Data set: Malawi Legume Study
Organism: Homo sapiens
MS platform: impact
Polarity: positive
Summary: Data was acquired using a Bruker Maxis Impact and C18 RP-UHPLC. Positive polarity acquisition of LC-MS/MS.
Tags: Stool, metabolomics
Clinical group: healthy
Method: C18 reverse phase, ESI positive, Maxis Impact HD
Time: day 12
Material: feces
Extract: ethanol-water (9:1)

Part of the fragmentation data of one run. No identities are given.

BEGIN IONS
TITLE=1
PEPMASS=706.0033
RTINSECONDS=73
144.0008 4
247.2403 6
311.1270 4
331.9514 5
393.9731 5
452.8726 4
602.0252 9
611.6371 7
644.0115 100
645.0244 13
666.6655 4
674.8334 6
END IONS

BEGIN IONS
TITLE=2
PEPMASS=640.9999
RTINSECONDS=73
149.0153 13
247.9350 20
291.1292 16
296.9257 15
322.1969 15
337.1059 13
415.9743 13
435.9904 12
452.5317 12
455.1472 12
558.9637 12
596.3103 12
602.0164 31
641.0050 100
END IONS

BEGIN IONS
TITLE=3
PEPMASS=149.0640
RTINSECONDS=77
84.9589 42
91.0491 26
97.9921 29
114.0278 58
122.0162 71
126.9980 44
132.0051 100
135.0489 38
END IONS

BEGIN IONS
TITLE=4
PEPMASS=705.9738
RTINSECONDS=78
397.7930 6
423.0733 5
545.1050 4
582.0161 6
602.0247 19
622.0244 7
643.8906 4
644.0128 100
645.0077 14
647.9692 4
705.9776 27
END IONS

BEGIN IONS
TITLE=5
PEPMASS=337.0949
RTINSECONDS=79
97.0233 61
157.9475 100
170.0287 79
207.0850 53
214.9189 42
223.0324 71
227.2006 68
235.1085 71
250.9426 61
261.0976 45
280.0627 47
312.0815 71
315.0354 47
323.9799 45
END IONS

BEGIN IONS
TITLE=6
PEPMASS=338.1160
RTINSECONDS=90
95.0498 60
105.0345 80
175.0685 100
206.1211 72
217.0037 70
217.0591 65
221.0575 57
271.1465 90
281.2063 65
294.0032 63
295.0452 65
303.0299 68
315.8828 65
331.2172 65
END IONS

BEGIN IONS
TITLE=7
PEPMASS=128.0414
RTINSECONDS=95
81.0640 64
82.0613 96
84.9471 96
85.9607 75
116.9746 100
END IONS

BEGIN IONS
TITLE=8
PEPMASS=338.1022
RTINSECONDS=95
137.0648 54
140.0019 52
201.0050 50
202.0143 60
220.7905 46
254.0314 54
263.9933 52
274.9101 58
282.0190 100
313.1676 63
313.2080 60
331.2172 50
332.1839 63
336.1806 63
END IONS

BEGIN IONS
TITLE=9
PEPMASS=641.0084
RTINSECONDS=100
208.0746 11
246.9213 13
285.9406 13
316.0195 10
387.2478 10
398.9703 13
494.0642 9
530.9685 9
557.1436 9
582.0194 26
602.0204 41
603.0205 14
603.5369 10
641.0072 100
END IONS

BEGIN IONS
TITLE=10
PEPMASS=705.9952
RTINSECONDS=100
157.0033 5
198.9440 5
477.0104 5
565.5225 8
592.2409 5
593.7595 7
602.0182 14
614.1298 7
623.0355 6
644.0052 100
644.1247 5
644.9092 5
645.0107 11
645.0490 5
END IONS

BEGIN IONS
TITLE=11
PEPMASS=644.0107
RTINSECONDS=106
197.0175 1
365.9843 1
370.8390 1
391.9703 2
540.0084 2
542.0073 1
548.9866 2
586.9760 2
595.6243 2
602.0209 8
641.0059 13
641.5063 3
641.9884 2
644.0106 100
END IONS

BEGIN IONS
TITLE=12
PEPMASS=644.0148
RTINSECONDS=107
262.9252 2
291.3033 3
333.0943 2
453.0497 2
501.9967 4
518.0091 4
570.0073 2
591.5986 2
602.0198 8
640.3469 3
640.9284 3
641.0035 20
641.5082 12
644.0124 100
END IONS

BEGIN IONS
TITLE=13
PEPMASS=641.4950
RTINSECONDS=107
204.0854 18
261.9623 25
263.9632 24
266.9956 19
282.0597 21
381.0197 23
393.9635 20
416.0870 21
509.7060 23
515.0714 21
562.0038 33
582.1290 21
602.0235 100
603.0192 39
END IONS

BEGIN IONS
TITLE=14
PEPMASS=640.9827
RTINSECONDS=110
112.0764 44
226.0361 42
287.9449 42
311.9505 74
330.1635 47
381.0621 45
429.2717 42
466.5536 40
492.6748 47
519.9694 42
523.1440 71
549.9919 47
602.0414 95
603.0311 100
END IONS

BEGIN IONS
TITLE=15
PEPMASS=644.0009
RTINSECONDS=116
138.0515 20
232.9193 18
256.8883 22
377.8578 20
512.7354 22
524.8934 26
538.0972 18
582.0250 18
602.0203 89
603.0288 39
628.2036 19
641.0045 100
641.5039 42
642.4961 21
END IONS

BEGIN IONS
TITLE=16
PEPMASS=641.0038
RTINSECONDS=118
186.0824 18
204.0896 19
214.9321 17
247.9308 35
518.0002 30
542.0037 41
558.8149 24
582.0128 26
601.9725 21
602.0291 75
603.0369 30
622.0281 23
637.9672 17
641.0064 100
END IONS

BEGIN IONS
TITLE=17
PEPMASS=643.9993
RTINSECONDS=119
267.9382 14
353.1084 16
411.9848 21
478.1216 14
497.3098 14
509.6786 14
533.1867 15
557.6210 14
582.0525 14
602.0260 36
603.0242 16
622.0302 22
637.9723 17
641.0027 100
END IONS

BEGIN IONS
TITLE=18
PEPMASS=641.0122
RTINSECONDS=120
126.0585 32
212.9172 37
308.0005 30
393.0154 28
407.2442 32
449.3995 31
496.0078 32
517.9973 31
521.9976 32
571.1913 31
583.0159 32
602.0156 74
637.9807 48
641.0093 100
END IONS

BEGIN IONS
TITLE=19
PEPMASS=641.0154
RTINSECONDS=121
242.9370 13
274.9380 16
296.9464 13
371.9684 20
397.8982 13
454.0034 14
455.9886 20
462.1356 14
546.1064 13
562.0162 17
573.3438 15
602.0241 71
603.0378 17
641.0079 100
END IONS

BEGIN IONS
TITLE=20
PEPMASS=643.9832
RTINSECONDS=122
132.0993 12
224.1222 12
268.9224 14
331.9531 11
472.7554 13
561.9807 12
591.8454 12
602.0287 59
637.9827 15
639.9734 13
641.0007 100
641.2936 12
641.5031 46
642.0192 12
END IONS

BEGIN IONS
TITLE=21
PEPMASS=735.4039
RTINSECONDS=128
141.1053 10
169.0965 24
170.1043 8
177.0937 10
179.1321 8
200.1070 8
266.1498 14
274.1395 21
294.1808 11
337.2274 11
365.2246 21
371.1927 31
372.1924 19
735.4042 100
END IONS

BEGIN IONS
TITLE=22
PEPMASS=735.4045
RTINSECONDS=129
169.0976 19
195.1129 7
197.1286 11
199.1099 11
266.1487 15
266.1927 9
267.1552 8
274.1361 35
365.2204 22
371.1958 75
462.2636 7
463.3202 9
664.3733 11
735.4055 100
END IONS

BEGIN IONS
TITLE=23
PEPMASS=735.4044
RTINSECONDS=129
141.1033 6
169.0999 13
171.1124 6
266.1509 14
274.1402 10
275.1405 5
337.2215 12
365.2187 13
371.1924 58
372.1923 16
373.2053 5
622.0260 5
686.6830 5
735.4045 100
END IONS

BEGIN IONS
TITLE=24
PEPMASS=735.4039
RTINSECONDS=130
141.1028 11
167.1165 4
169.0974 16
195.1064 4
197.1231 4
199.1067 9
266.1500 11
274.1405 11
337.2222 11
365.2213 9
371.1923 61
372.1992 14
664.3802 6
735.4036 100
END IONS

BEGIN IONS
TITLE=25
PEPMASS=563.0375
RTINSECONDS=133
156.0096 6
293.0151 100
294.0168 12
295.0082 10
311.0264 9
END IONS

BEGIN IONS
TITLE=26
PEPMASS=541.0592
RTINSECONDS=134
156.0087 33
157.0190 14
271.0324 100
272.0379 5
273.0258 10
END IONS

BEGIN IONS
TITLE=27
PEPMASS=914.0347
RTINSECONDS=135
293.0151 100
295.0113 27
417.2229 10
486.0475 11
512.2064 11
596.0251 12
601.3176 11
611.7796 10
644.0184 26
660.0255 11
674.8112 11
702.0056 12
772.6799 18
828.9851 11
END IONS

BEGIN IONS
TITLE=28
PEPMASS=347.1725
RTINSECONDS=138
136.0668 5
152.9437 5
229.1080 7
254.0519 6
261.0968 7
286.1425 12
299.1096 11
301.1314 9
303.1428 7
313.1279 5
314.1370 7
317.1225 17
331.1431 11
347.1723 100
END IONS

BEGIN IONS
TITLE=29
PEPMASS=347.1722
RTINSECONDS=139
141.1163 8
198.0921 7
214.0813 7
257.1023 7
286.1341 8
295.1171 7
295.9520 7
299.1187 12
303.1489 11
303.1820 8
309.7361 7
331.1342 14
339.1447 8
347.1687 100
END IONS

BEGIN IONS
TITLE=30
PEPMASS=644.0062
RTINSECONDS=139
138.0565 9
167.1212 7
185.9518 6
217.9158 7
337.1810 7
379.7725 9
426.0914 8
490.0595 7
582.0200 11
584.0212 7
601.8113 7
602.0205 31
640.9814 11
644.0103 100
END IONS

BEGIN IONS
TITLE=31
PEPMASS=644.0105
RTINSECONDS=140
127.0398 4
204.9737 5
414.6552 4
540.0063 3
554.1983 4
558.5029 4
582.0164 4
602.0219 21
603.0457 4
622.0274 5
640.9999 20
641.3026 6
641.5016 9
644.0106 100
END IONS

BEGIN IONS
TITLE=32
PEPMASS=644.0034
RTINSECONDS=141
184.0366 6
224.8712 5
246.8774 4
455.9899 5
457.9801 5
477.9536 8
517.0212 5
518.8503 7
602.0193 14
603.0187 6
640.9980 29
641.3136 6
641.4838 5
644.0076 100
END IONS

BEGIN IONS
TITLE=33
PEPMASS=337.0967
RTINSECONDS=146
130.0483 63
144.0669 53
189.0090 59
221.0010 90
244.9879 67
264.8940 55
265.0189 51
269.0796 80
273.0301 100
293.1669 65
294.9398 51
297.0709 53
303.1422 69
306.8658 57
END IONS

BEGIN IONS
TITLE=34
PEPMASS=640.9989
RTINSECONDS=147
204.9634 19
261.9224 25
332.2258 20
333.9403 19
357.0156 19
412.9555 19
478.0123 27
491.2010 22
520.0073 34
521.9802 22
557.1324 20
562.0039 20
602.0238 100
620.7461 20
END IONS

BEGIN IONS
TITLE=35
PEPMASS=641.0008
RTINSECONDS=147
126.0559 32
127.0349 34
285.0535 39
288.9340 32
352.0131 31
436.9156 40
437.0113 28
456.9920 28
533.5400 28
547.2079 40
581.9549 51
582.0214 36
602.0266 100
619.9612 29
END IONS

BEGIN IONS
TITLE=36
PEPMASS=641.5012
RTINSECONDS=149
246.9183 17
247.9359 34
254.0405 18
281.9784 17
333.1659 18
373.9785 16
430.9472 17
459.1800 16
465.9710 19
510.5655 18
550.1295 16
602.0239 100
623.0369 19
641.5096 20
END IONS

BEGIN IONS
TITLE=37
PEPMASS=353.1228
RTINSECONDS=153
87.0275 18
107.0498 32
122.0595 22
134.0621 19
160.0436 95
161.0436 25
163.0909 33
189.0695 83
246.0760 18
255.0439 26
323.1037 95
340.1312 35
349.0863 100
350.0860 36
END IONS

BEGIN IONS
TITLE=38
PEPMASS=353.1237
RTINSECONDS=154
114.0367 17
122.0584 23
160.0425 100
163.0894 14
189.0683 57
243.0449 15
246.0938 22
255.0453 18
303.1860 29
323.1085 48
324.1051 21
340.1421 19
349.0859 76
350.0895 17
END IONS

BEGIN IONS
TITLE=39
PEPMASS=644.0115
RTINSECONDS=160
237.1100 6
268.9315 7
328.0161 6
539.4316 8
601.9708 7
602.0204 20
603.0273 7
604.6000 9
622.0313 7
641.0040 35
641.3895 9
641.5062 19
642.0203 8
644.0105 100
END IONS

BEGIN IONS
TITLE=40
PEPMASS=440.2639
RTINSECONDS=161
147.0456 63
167.0933 13
178.0876 13
206.1203 100
242.0773 14
294.2199 65
320.6670 13
353.0679 13
353.3476 14
384.0253 19
423.2310 18
423.7445 13
428.4813 13
438.7434 13
END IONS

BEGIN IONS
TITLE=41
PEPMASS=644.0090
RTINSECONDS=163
280.9385 4
419.9956 3
468.4898 3
514.9283 3
518.0063 4
527.2880 4
537.9973 4
582.0164 4
602.0201 21
622.0250 5
641.0085 22
641.4330 7
641.5054 6
644.0098 100
END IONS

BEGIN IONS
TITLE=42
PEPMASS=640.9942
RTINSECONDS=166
129.0691 24
242.1460 24
248.9796 25
282.0294 24
417.0064 32
478.4922 24
521.0020 21
521.9963 27
525.8387 27
537.9282 26
571.2420 27
582.0384 24
602.0265 100
603.0224 26
END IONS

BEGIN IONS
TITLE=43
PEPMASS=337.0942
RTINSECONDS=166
86.0945 55
179.0784 47
187.0874 62
195.0125 41
197.1146 91
212.9222 47
251.0900 40
272.0769 47
276.9077 43
283.1428 47
287.9300 41
310.9272 43
331.2091 100
332.2166 57
END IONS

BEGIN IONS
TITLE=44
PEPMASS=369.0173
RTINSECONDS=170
83.0736 51
138.9859 48
147.0853 46
189.0014 48
239.9348 48
248.9390 48
275.1541 63
277.8852 51
308.9956 46
333.9404 48
342.3494 46
345.9541 84
348.6868 56
349.0016 100
END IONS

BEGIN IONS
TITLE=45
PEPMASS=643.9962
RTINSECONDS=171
203.1173 13
257.1433 19
260.0826 13
322.9391 12
395.0114 13
525.4335 13
541.9973 14
562.0143 26
601.9572 14
602.0251 27
637.9678 13
641.0055 100
641.4507 20
641.5005 17
END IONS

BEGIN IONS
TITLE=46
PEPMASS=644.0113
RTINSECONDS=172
188.9617 3
204.0591 4
263.0880 4
273.9359 3
453.9714 4
455.9857 4
518.0131 7
561.6089 3
602.0193 11
622.0231 6
640.9222 3
641.0091 21
641.5035 7
644.0092 100
END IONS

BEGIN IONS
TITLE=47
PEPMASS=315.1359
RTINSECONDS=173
86.9827 12
132.9025 18
137.0575 15
149.0578 100
151.0656 17
156.0824 12
163.0819 26
189.1040 16
255.0529 15
263.0833 25
271.9891 20
285.1753 15
290.9364 15
313.2207 12
END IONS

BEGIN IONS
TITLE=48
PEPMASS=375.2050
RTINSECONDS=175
159.1217 11
175.0032 8
264.1384 9
283.0604 9
299.1149 14
308.9616 10
320.9917 12
329.1564 23
349.1403 9
355.2040 10
355.2523 9
359.0007 9
359.1804 9
375.2011 100
END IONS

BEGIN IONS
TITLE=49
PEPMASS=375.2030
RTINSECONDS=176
146.0790 8
220.0894 8
236.9314 6
268.1387 7
287.0833 6
299.1138 17
312.0627 7
313.2043 11
316.9620 8
329.1588 39
330.1658 13
345.1582 10
359.1689 9
375.2047 100
END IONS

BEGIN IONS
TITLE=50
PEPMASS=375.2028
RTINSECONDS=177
139.0352 3
149.0115 4
229.1177 3
268.1398 5
272.0393 3
294.9406 3
299.1180 4
313.1292 4
315.9847 4
322.1431 3
329.1636 13
345.1505 4
354.1324 3
375.2016 100
END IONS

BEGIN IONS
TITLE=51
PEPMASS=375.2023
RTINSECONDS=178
180.1006 5
183.0619 5
202.0976 4
264.7930 4
268.1455 5
295.1156 5
299.1140 6
312.2628 7
313.1402 7
315.3847 5
329.1610 15
349.0044 5
373.1830 7
375.2051 100
END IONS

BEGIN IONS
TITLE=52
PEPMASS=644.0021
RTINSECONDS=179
277.8208 5
299.9876 4
393.6937 4
400.8959 4
463.8863 4
476.0819 4
480.9453 6
518.0079 7
527.7392 5
595.2357 5
602.0332 17
641.0038 12
642.0032 4
644.0076 100
END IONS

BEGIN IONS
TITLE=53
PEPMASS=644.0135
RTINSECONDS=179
118.9222 2
140.0154 2
164.0815 3
276.9829 2
277.0867 3
504.8453 3
519.9911 3
523.0020 3
602.0223 5
606.4808 3
641.0012 24
641.5103 3
642.0035 3
644.0103 100
END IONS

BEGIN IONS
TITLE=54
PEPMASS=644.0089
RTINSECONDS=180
170.9745 4
247.1497 4
318.0451 4
433.9452 4
521.9931 5
538.7822 4
602.0225 12
603.0225 5
622.0275 8
640.9344 6
641.0009 17
641.5126 5
641.5522 5
644.0079 100
END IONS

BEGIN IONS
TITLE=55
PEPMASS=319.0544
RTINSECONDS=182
117.9965 76
135.0567 100
145.0508 68
158.9929 68
167.0698 65
193.0340 68
242.9387 71
249.0645 76
256.1211 97
258.9446 97
294.0441 76
297.6916 71
299.0152 94
305.1400 82
END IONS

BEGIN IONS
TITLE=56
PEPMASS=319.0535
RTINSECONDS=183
111.0064 28
131.0957 25
138.0545 27
140.0738 29
195.0221 40
195.0897 25
202.1201 25
210.0890 31
210.9734 37
256.2365 28
297.8976 29
311.0226 33
317.1416 36
319.0494 100
END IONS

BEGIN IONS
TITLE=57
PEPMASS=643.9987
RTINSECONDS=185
191.0820 14
243.0060 14
247.9294 14
314.0981 15
359.8963 17
410.2622 15
420.1927 17
487.0862 14
564.0571 14
582.0193 27
602.0220 100
603.0040 14
641.0019 40
641.5040 24
END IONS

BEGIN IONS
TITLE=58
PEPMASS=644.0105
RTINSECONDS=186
167.0755 3
252.1046 3
258.9065 3
338.9674 3
510.1837 3
534.8939 3
593.0947 3
593.9824 3
602.0195 5
637.9659 3
641.0051 24
641.5063 5
642.0081 5
644.0150 100
END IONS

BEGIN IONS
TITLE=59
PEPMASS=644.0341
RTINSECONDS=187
204.0867 22
331.0173 16
340.1496 16
355.2244 16
421.7251 16
498.8215 16
525.1611 16
533.8440 21
545.6910 16
602.0275 69
603.0440 17
640.9985 100
641.5234 19
642.5154 20
END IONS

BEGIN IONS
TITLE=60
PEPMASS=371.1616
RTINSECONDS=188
121.1385 29
207.9539 25
212.9152 27
222.9658 20
232.9201 23
247.9320 29
268.9294 23
326.1484 21
348.7169 25
349.0067 56
350.0180 20
359.9644 20
360.0056 20
371.1617 100
END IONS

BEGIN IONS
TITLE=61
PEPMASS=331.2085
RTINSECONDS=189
97.9912 6
123.0711 6
146.1172 7
149.0563 12
204.0461 12
258.0217 6
259.1688 8
263.1255 6
283.1703 7
293.1492 13
303.0860 9
315.1195 6
329.1933 18
331.2060 100
END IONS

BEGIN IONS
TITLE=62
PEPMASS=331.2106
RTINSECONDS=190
149.0595 6
167.1389 6
181.0819 6
197.0647 6
205.0858 7
219.1445 7
239.1687 6
247.0801 6
253.1158 6
259.1131 7
279.0629 9
299.0815 7
329.2140 12
331.2068 100
END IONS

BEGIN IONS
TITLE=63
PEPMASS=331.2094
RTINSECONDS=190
85.0260 5
97.0302 5
148.0761 6
149.0592 13
166.0914 7
187.0443 5
221.0809 5
231.0605 6
250.0677 5
281.0003 5
306.9026 4
313.0737 4
329.1898 17
331.2104 100
END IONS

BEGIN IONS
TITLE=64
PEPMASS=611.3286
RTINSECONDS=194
123.0810 10
131.0591 12
133.0844 10
163.0256 15
283.0957 12
322.2291 12
362.1954 14
512.4371 13
532.6558 13
538.0419 11
600.3362 18
608.3042 22
608.8248 38
611.3315 100
END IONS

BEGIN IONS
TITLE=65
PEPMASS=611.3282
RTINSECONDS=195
207.0577 12
233.0680 14
287.0892 13
287.1529 13
343.1524 13
390.8534 12
430.4381 15
478.0104 13
597.6097 12
600.8396 14
608.3250 42
609.3204 24
609.8216 27
611.3329 100
END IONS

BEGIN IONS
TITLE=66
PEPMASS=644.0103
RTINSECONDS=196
210.1125 3
244.9299 2
303.1370 2
381.0976 2
393.2088 3
404.0841 2
413.0508 2
429.9347 2
441.0187 2
456.0057 2
504.3063 2
602.0239 5
641.0015 18
644.0118 100
END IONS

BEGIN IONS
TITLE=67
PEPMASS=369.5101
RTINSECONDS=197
163.0247 55
234.9170 47
240.0548 45
247.9295 45
248.9138 42
271.9328 58
326.9941 46
331.9515 51
344.2404 42
349.0061 100
351.6859 42
357.1979 42
360.0120 62
361.9966 61
END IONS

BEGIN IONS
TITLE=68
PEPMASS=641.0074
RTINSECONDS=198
180.0964 31
227.9220 30
247.9341 39
332.2007 31
375.6702 32
434.0328 34
443.8380 36
447.8789 33
456.0470 31
518.0098 45
522.7460 31
594.9327 35
602.0160 49
641.0031 100
END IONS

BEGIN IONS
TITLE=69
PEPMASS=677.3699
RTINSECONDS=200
119.0464 8
136.0760 10
177.1086 7
618.0536 8
666.3602 12
666.8771 8
669.9001 8
674.3566 22
674.8614 18
675.1132 20
675.3116 14
675.3842 10
675.4966 9
677.3672 100
END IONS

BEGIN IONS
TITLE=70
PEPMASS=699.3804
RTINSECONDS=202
148.0575 6
257.1483 5
284.9622 5
454.8796 6
644.0089 24
688.3858 16
688.8917 7
689.9068 7
695.2921 9
696.1069 6
696.3685 15
696.8752 25
697.3943 16
699.3776 100
END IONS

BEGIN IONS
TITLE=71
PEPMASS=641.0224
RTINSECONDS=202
274.9122 39
305.1519 48
323.1492 44
331.0681 42
405.9130 36
449.1797 40
458.2963 51
521.7238 45
556.7595 49
582.0307 36
596.0421 57
602.0076 100
603.0183 56
622.0443 52
END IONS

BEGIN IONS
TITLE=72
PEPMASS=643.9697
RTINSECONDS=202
195.0735 26
291.1690 25
306.6644 21
445.1868 25
483.2724 22
529.1108 24
541.9594 24
574.9656 27
602.0167 50
640.9990 100
641.4270 24
641.5037 22
641.6324 23
642.0060 40
END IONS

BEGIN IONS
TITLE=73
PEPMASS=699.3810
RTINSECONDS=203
133.0891 21
401.0896 10
584.9910 12
585.0446 9
644.0094 19
663.5993 10
683.1171 9
688.3788 11
695.9095 17
696.3760 31
696.7121 10
696.8867 29
697.3626 12
699.3830 100
END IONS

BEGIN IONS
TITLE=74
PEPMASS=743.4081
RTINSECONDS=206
368.9872 12
509.2242 17
537.4201 12
557.2556 13
622.0326 21
642.4094 12
713.7173 13
731.8312 12
732.9231 19
740.3998 25
740.8890 38
740.9489 16
741.4301 36
743.4059 100
END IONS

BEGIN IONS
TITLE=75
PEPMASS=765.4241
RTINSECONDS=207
181.0454 9
344.1642 12
349.2116 12
423.4926 13
519.1953 12
520.2063 10
622.0333 10
634.0984 11
732.4205 10
762.4019 26
762.9058 20
763.4290 13
763.4911 13
765.4149 100
END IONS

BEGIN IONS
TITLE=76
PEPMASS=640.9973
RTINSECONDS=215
160.0291 61
161.0358 61
187.1103 56
211.1438 70
229.1507 61
248.2961 63
288.9482 50
307.1593 50
408.2323 50
475.5672 63
523.4968 59
586.3352 74
602.0206 100
622.0295 57
END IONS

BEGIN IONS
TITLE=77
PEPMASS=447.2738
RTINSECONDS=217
159.0158 14
175.0261 10
213.0415 11
227.0831 11
274.8764 11
287.2336 11
304.1172 10
313.1652 12
338.7109 11
342.1782 10
371.2619 9
401.1230 11
427.2414 12
447.2716 100
END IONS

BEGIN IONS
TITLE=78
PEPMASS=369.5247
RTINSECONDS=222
181.0880 74
229.8716 95
239.1777 79
241.0983 100
245.1603 77
245.9817 74
254.9251 98
265.9417 77
271.9324 95
327.9529 86
339.7149 91
346.2166 79
348.7521 88
351.2457 79
END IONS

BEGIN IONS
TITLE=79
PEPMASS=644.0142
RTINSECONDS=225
227.2425 7
320.2468 6
337.1802 6
392.1469 6
439.9598 6
453.9015 6
518.0015 8
524.3987 10
546.0031 9
602.0188 26
625.2502 6
641.0023 24
641.5033 11
644.0112 100
END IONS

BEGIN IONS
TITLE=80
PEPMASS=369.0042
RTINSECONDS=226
147.9601 64
216.0171 60
247.9318 98
252.9405 57
286.9335 59
311.9461 64
316.1751 59
327.2303 59
327.9695 57
338.9920 64
350.0204 100
353.3982 62
359.0013 57
367.1853 57
END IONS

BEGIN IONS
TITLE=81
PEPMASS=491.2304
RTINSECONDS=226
166.0973 10
293.1117 11
296.1582 10
323.8941 15
354.2557 13
366.1453 100
367.1412 27
375.1243 10
402.4948 11
434.5161 10
470.2327 10
471.1800 10
478.5213 10
491.2267 21
END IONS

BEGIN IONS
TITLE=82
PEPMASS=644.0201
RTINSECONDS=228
124.0829 4
219.0300 4
317.9963 4
345.1464 4
411.0715 4
454.4436 4
478.6662 4
526.8349 4
594.6275 4
602.0208 10
622.0285 8
640.9765 7
642.3957 5
644.0109 100
END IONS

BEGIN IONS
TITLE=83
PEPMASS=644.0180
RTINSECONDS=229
155.0899 38
261.1176 31
299.9214 35
344.1819 39
354.9790 30
415.2994 33
507.9345 33
512.1579 29
521.0005 33
524.1469 37
602.0287 100
604.3710 33
606.1237 34
641.0033 58
END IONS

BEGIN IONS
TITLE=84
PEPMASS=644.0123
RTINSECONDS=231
135.1170 3
253.9801 3
311.1621 4
366.7947 3
393.9726 4
503.1854 3
542.0080 3
577.1059 3
602.0295 8
602.8991 3
641.0029 21
641.4522 3
642.0073 5
644.0099 100
END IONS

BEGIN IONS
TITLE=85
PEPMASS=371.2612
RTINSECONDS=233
202.0585 38
245.9325 39
247.9360 65
268.9290 50
270.7891 38
335.2306 61
341.1381 44
349.0083 74
353.2488 100
354.2459 46
355.2447 40
359.0210 40
360.0085 61
369.0052 50
END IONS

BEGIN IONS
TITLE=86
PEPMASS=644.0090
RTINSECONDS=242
200.1395 4
285.9599 4
310.0302 4
325.8951 5
434.1850 4
497.9838 4
552.8721 4
572.1616 4
579.2221 4
583.0458 4
612.0657 4
641.0041 23
641.3204 4
644.0129 100
END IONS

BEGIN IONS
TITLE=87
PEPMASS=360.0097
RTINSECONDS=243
81.0734 18
137.1355 19
148.9614 9
155.1402 13
162.0877 13
166.0931 9
176.9414 16
197.1009 9
225.9313 12
257.8258 11
311.9334 15
322.2546 14
328.8146 12
358.2615 100
END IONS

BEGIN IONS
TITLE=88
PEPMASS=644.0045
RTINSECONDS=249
180.1035 8
216.1043 9
229.1598 9
439.9708 10
515.0233 8
542.0006 9
548.6351 8
602.0230 19
622.0305 9
624.2423 8
641.0063 33
641.3609 9
641.5100 8
644.0046 100
END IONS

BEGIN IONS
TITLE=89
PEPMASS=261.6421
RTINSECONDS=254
81.0708 7
155.0821 7
156.0752 6
169.0789 6
195.2076 6
201.1700 7
211.1185 5
214.1204 11
223.1137 22
231.1116 6
232.1232 53
241.1290 100
250.1313 46
259.1366 6
END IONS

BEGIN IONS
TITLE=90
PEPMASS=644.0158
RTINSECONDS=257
102.0545 4
140.0743 4
231.9137 5
243.0225 4
340.9925 4
426.1484 4
474.5531 5
518.6314 5
554.0287 4
602.0253 7
622.0336 4
640.9964 9
641.4984 13
644.0090 100
END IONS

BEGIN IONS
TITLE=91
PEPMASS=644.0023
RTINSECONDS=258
236.9202 51
242.0578 52
366.1312 63
415.1464 51
470.2733 51
516.1282 57
521.3882 57
533.0599 49
558.7891 49
574.1442 62
602.0098 100
625.2374 52
640.9973 67
641.3823 51
END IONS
